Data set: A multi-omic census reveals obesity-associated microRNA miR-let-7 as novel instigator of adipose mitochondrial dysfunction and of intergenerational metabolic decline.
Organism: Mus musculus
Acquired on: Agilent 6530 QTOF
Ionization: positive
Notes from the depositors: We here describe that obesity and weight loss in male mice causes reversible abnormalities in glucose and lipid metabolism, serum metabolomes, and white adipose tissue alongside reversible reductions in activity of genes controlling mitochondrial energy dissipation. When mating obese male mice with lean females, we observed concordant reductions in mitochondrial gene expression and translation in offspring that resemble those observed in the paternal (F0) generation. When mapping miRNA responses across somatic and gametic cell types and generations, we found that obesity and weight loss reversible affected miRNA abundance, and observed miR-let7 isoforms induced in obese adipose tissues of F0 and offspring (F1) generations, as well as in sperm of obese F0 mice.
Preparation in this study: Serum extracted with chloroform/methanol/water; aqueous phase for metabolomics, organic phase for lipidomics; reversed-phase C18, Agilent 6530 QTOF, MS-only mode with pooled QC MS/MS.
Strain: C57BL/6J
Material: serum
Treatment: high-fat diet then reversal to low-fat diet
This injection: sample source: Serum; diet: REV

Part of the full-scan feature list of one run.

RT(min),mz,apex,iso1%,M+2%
7.83,178.120,8.0e2,-,-
7.84,261.132,1.2e3,-,-
7.84,124.085,7.4e2,-,-
7.84,229.268,7.3e2,-,-
7.84,131.159,7.2e2,-,-
7.85,468.388,2.1e3,-,-
7.85,458.271,1.5e3,-,-
7.85,276.166,1.1e3,-,-
7.85,430.914,7.4e2,-,-
7.85,226.950,2.7e3,-,-
7.85,429.311,2.2e3,35,-
7.85,894.479,8.1e2,-,-
7.86,341.266,1.7e3,-,-
7.86,363.308,1.1e3,-,-
7.86,501.158,9.9e2,-,-
7.86,195.122,7.7e2,-,-
7.86,147.077,7.2e2,-,-
7.86,340.354,2.2e3,-,-
7.86,664.447,7.9e2,-,-
7.86,405.302,7.3e2,-,-
7.86,151.095,7.2e2,-,-
7.87,256.297,3.7e3,24,-
7.87,100.155,1.3e3,-,-
7.87,480.232,1.2e3,-,-
7.87,509.278,8.2e2,-,-
7.87,732.540,8.8e2,64,-
7.88,340.358,1.7e3,-,-
7.88,436.188,1.1e3,-,-
7.88,64.081,7.8e2,-,-
7.88,663.447,1.3e3,-,-
7.88,421.211,1.2e3,-,-
7.88,473.339,1.2e3,-,-
7.88,455.306,1.1e3,-,-
7.88,386.293,9.5e2,-,-
7.88,441.521,8.8e2,-,-
7.89,352.334,1.1e3,-,-
7.90,145.080,1.0e3,-,-
7.90,385.289,2.9e3,-,-
7.90,380.334,2.7e3,31,-
7.90,424.360,2.5e3,-,-
